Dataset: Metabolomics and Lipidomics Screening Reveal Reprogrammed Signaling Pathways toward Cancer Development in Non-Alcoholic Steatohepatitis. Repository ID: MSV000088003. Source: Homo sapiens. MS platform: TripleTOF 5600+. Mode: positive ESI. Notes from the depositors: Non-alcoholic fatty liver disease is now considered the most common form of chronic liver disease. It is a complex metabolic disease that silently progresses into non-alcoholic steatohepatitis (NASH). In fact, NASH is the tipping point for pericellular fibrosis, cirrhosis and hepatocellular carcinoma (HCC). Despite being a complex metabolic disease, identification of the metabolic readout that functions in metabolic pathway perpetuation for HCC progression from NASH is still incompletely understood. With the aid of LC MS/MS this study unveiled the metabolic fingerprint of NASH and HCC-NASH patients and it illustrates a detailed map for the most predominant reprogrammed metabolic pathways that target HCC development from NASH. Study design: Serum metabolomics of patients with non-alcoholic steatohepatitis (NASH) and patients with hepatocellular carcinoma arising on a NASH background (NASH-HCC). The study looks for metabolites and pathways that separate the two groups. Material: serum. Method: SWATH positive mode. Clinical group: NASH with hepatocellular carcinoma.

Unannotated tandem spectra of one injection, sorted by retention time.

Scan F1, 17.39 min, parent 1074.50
#MZ | Relative
496.352 | 40
534.293 | 94
616.178 | 97
617.173 | 59
1052.468 | 66
1053.393 | 100
1053.587 | 63
1054.547 | 42
1055.400 | 48
1056.997 | 47
1057.302 | 79
1059.412 | 64
1061.375 | 40
1062.475 | 58
1063.513 | 56
1064.257 | 47
1065.553 | 64
1067.581 | 42
1067.747 | 42
1069.510 | 40
1069.765 | 37
1070.442 | 42

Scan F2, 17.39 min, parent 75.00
#MZ | Relative
53.001 | 6
58.065 | 4
59.050 | 100
61.039 | 8
69.044 | 26
70.067 | 8

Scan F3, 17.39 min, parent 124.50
#MZ | Relative
55.055 | 6
58.065 | 56
59.050 | 16
59.073 | 25
60.046 | 5
65.039 | 15
66.042 | 5
67.053 | 6
70.067 | 6
72.080 | 12
73.065 | 10
77.039 | 7
91.054 | 8
104.060 | 5
105.071 | 5
107.070 | 6
108.080 | 6
114.091 | 6
118.086 | 100
119.087 | 9
120.084 | 7
121.029 | 11

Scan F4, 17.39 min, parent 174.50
#MZ | Relative
73.062 | 16
91.053 | 13
102.090 | 13
105.068 | 18
120.081 | 12
131.086 | 16
133.065 | 12
135.043 | 31
135.101 | 22
142.986 | 14
149.020 | 78
150.026 | 15
150.120 | 14
156.110 | 12
157.093 | 15
158.152 | 100
159.097 | 13
159.159 | 14
162.111 | 35
163.038 | 13
163.124 | 13
171.105 | 14

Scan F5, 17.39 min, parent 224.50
#MZ | Relative
57.069 | 15
73.064 | 17
77.038 | 18
91.052 | 16
93.068 | 22
121.063 | 22
121.100 | 20
129.065 | 15
149.021 | 91
155.071 | 18
159.066 | 26
163.037 | 16
165.054 | 30
173.080 | 15
177.052 | 20
177.125 | 16
205.156 | 100
207.165 | 27
217.103 | 21
219.171 | 14
220.179 | 40
222.111 | 17

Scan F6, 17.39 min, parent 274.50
#MZ | Relative
149.023 | 100
150.027 | 18
205.085 | 8
223.132 | 23
256.300 | 23
257.302 | 5
265.140 | 5
270.301 | 8

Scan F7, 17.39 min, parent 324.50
#MZ | Relative
91.054 | 12
212.237 | 15
277.219 | 5
293.208 | 10
304.302 | 100
305.304 | 30

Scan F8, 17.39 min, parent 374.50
#MZ | Relative
71.085 | 15
85.029 | 77
95.087 | 15
105.070 | 52
121.064 | 15
129.057 | 19
131.087 | 16
135.115 | 19
145.102 | 14
149.023 | 54
296.295 | 100
311.231 | 19
327.255 | 25
339.256 | 22
351.211 | 43
353.223 | 15
355.075 | 16
365.284 | 17
367.194 | 20
367.254 | 21
369.172 | 23
370.183 | 15

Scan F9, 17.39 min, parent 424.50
#MZ | Relative
105.069 | 58
113.059 | 19
147.076 | 16
159.116 | 22
179.105 | 17
355.271 | 22
388.262 | 16
391.291 | 17
397.309 | 100
398.314 | 25
400.334 | 23
402.235 | 16
405.146 | 74
406.271 | 17
407.139 | 54
408.305 | 19
409.293 | 17
411.268 | 19
415.318 | 76
416.323 | 20
421.320 | 33
422.324 | 32

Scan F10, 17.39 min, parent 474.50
#MZ | Relative
184.072 | 100
185.076 | 8
313.273 | 14
341.018 | 8
427.319 | 5
429.088 | 7
436.286 | 5
445.122 | 8
451.309 | 4
454.293 | 12
455.297 | 6
457.267 | 4
459.268 | 5
461.324 | 5
463.332 | 7
464.280 | 6
465.349 | 4
466.294 | 11
467.180 | 5
471.292 | 4

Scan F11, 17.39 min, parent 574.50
#MZ | Relative
184.073 | 18
339.290 | 17
464.280 | 18
466.302 | 40
467.300 | 15
543.226 | 20
544.220 | 11
551.300 | 11
552.329 | 10
553.307 | 11
558.294 | 31
559.295 | 28
561.310 | 13
561.379 | 15
562.327 | 12
563.323 | 22
564.336 | 10
565.206 | 10
569.330 | 16
570.356 | 100
571.358 | 48
572.368 | 15

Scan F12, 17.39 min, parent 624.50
#MZ | Relative
355.068 | 12
356.075 | 5
504.261 | 5
557.159 | 11
558.162 | 5
581.309 | 5
608.301 | 8
609.314 | 6
610.179 | 20
611.187 | 13
612.187 | 9
614.177 | 16
616.176 | 100
617.178 | 44
618.176 | 13
619.398 | 5

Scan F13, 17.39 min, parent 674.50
#MZ | Relative
227.200 | 10
329.153 | 7
341.017 | 7
429.083 | 14
585.376 | 8
610.145 | 7
614.186 | 7
616.176 | 100
617.178 | 49
618.169 | 12
638.157 | 14
651.385 | 7
654.130 | 30
654.342 | 8
655.131 | 10
657.360 | 11
659.358 | 7
661.281 | 18
663.377 | 8
667.217 | 13
669.371 | 7
672.157 | 13

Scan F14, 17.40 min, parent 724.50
#MZ | Relative
184.073 | 100
227.201 | 38
425.378 | 63
479.317 | 51
585.376 | 45
586.386 | 52
616.176 | 69
617.183 | 52
619.411 | 41
623.336 | 43
636.450 | 79
655.147 | 80
673.145 | 40
707.422 | 51
708.384 | 51
709.381 | 54
712.429 | 38
713.226 | 36
715.248 | 49
719.288 | 44
719.474 | 62
721.331 | 39

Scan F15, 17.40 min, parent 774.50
#MZ | Relative
184.072 | 100
616.183 | 51
657.378 | 36
751.472 | 49
753.472 | 88
754.490 | 61
755.362 | 37
755.507 | 44
756.550 | 60
758.228 | 87
759.222 | 50
759.410 | 51
759.531 | 32
760.216 | 56
762.433 | 37
765.396 | 34
767.442 | 47
768.517 | 36
769.327 | 34
769.448 | 37
770.515 | 34
772.326 | 35

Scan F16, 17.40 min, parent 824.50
#MZ | Relative
184.071 | 21
459.226 | 16
534.296 | 26
616.177 | 26
783.328 | 20
802.304 | 18
802.465 | 19
804.559 | 19
806.560 | 100
807.579 | 47
808.575 | 23
809.484 | 16
813.468 | 17
816.458 | 16
817.429 | 23
818.351 | 95
818.495 | 32
819.362 | 47
820.378 | 28
820.521 | 51
820.674 | 18
821.528 | 29

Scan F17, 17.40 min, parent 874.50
#MZ | Relative
534.298 | 37
577.511 | 23
616.177 | 100
617.179 | 29
676.382 | 25
850.608 | 25
852.488 | 32
853.329 | 28
854.517 | 27
856.440 | 31
857.486 | 45
860.470 | 29
861.500 | 27
863.469 | 43
864.486 | 87
865.388 | 25
865.496 | 31
866.432 | 23
867.479 | 25
867.924 | 31
870.587 | 26
871.546 | 45

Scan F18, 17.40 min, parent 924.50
#MZ | Relative
470.574 | 31
530.206 | 31
534.294 | 35
616.180 | 74
617.178 | 34
618.195 | 29
638.152 | 36
692.374 | 39
824.254 | 30
906.257 | 35
907.548 | 58
908.245 | 44
911.356 | 51
912.439 | 36
912.992 | 30
913.487 | 100
914.379 | 29
914.514 | 63
918.489 | 38
918.617 | 32
919.445 | 35
920.383 | 44

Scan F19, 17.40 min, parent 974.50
#MZ | Relative
534.299 | 100
616.179 | 78
617.183 | 38
951.510 | 47
952.391 | 51
954.129 | 56
955.342 | 90
956.471 | 38
958.177 | 41
958.424 | 52
958.622 | 47
959.444 | 52
960.583 | 54
962.527 | 56
963.290 | 69
964.362 | 78
964.604 | 60
966.321 | 87
966.497 | 39
966.560 | 46
967.337 | 39
972.505 | 39

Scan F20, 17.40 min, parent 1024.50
#MZ | Relative
534.291 | 24
599.209 | 19
614.205 | 17
616.180 | 100
617.185 | 30
1001.628 | 20
1002.537 | 23
1003.700 | 16
1006.805 | 20
1008.581 | 29
1010.529 | 21
1012.361 | 24
1013.503 | 19
1015.390 | 18
1015.488 | 17
1017.444 | 15
1017.629 | 15
1018.116 | 31
1018.359 | 15
1019.992 | 24
1020.990 | 15
1021.633 | 18

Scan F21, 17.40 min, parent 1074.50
#MZ | Relative
534.293 | 62
558.317 | 32
616.182 | 100
617.177 | 48
1051.487 | 53
1052.546 | 59
1054.777 | 63
1055.506 | 42
1058.399 | 34
1059.298 | 34
1059.457 | 38
1060.597 | 61
1061.903 | 34
1062.380 | 44
1062.521 | 55
1062.660 | 38
1068.557 | 40
1069.478 | 72
1069.923 | 38
1070.477 | 38
1070.946 | 42
1072.482 | 40

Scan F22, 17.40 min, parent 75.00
#MZ | Relative
53.001 | 10
53.038 | 6
55.054 | 5
59.048 | 100
60.049 | 8
61.037 | 11
69.045 | 17
70.063 | 9

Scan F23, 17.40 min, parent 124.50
#MZ | Relative
55.054 | 8
58.065 | 62
59.048 | 38
59.072 | 23
65.040 | 23
70.063 | 11
72.079 | 28
73.064 | 16
77.038 | 11
79.054 | 8
91.052 | 12
93.055 | 12
106.063 | 8
107.073 | 8
108.081 | 7
109.011 | 8
114.087 | 7
117.069 | 8
118.084 | 100
120.084 | 8
121.034 | 17
122.097 | 10

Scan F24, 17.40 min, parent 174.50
#MZ | Relative
55.053 | 19
65.037 | 18
77.038 | 15
102.089 | 20
105.068 | 19
107.084 | 15
133.065 | 23
135.042 | 53
135.102 | 34
149.020 | 74
151.095 | 15
155.084 | 15
158.096 | 26
158.152 | 100
161.096 | 23
162.109 | 44
163.036 | 26
163.112 | 15
167.072 | 18
169.089 | 18
170.095 | 22
172.099 | 16

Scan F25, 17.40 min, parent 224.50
#MZ | Relative
57.068 | 14
91.052 | 13
93.067 | 15
119.086 | 13
129.067 | 15
131.088 | 19
149.023 | 76
158.026 | 17
159.064 | 34
165.054 | 13
173.079 | 16
191.143 | 16
193.156 | 14
205.157 | 100
206.159 | 18
207.168 | 28
211.173 | 16
217.106 | 18
219.179 | 35
220.181 | 45
221.157 | 17
222.113 | 16

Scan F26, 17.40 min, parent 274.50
#MZ | Relative
149.024 | 100
150.028 | 13
223.133 | 18
256.301 | 21

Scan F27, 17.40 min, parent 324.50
#MZ | Relative
91.055 | 16
212.238 | 19
293.209 | 8
304.300 | 100
305.304 | 27

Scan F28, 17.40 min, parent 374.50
#MZ | Relative
85.029 | 84
105.069 | 51
129.056 | 23
149.022 | 62
249.110 | 25
266.997 | 21
296.294 | 100
319.224 | 22
327.250 | 26
339.256 | 33
341.093 | 24
341.264 | 26
351.205 | 39
355.072 | 31
356.271 | 21
359.210 | 23
365.164 | 21
365.289 | 35
367.192 | 37
367.241 | 33
369.174 | 52
369.240 | 22

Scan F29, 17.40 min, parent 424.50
#MZ | Relative
105.068 | 66
147.077 | 24
159.116 | 30
179.106 | 22
355.263 | 22
389.271 | 28
397.308 | 100
398.311 | 26
403.204 | 22
405.143 | 91
406.149 | 37
407.137 | 57
407.283 | 24
409.171 | 27
409.300 | 27
414.230 | 20
415.316 | 87
416.324 | 23
417.311 | 20
421.238 | 24
421.324 | 32
422.320 | 46

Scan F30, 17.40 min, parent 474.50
#MZ | Relative
104.107 | 7
184.074 | 100
185.077 | 8
313.277 | 22
314.278 | 5
341.018 | 5
429.087 | 5
436.287 | 5
445.119 | 7
451.272 | 6
454.297 | 14
455.299 | 6
459.261 | 8
461.325 | 6
465.343 | 5
466.294 | 11
467.185 | 4
467.298 | 6
471.286 | 6
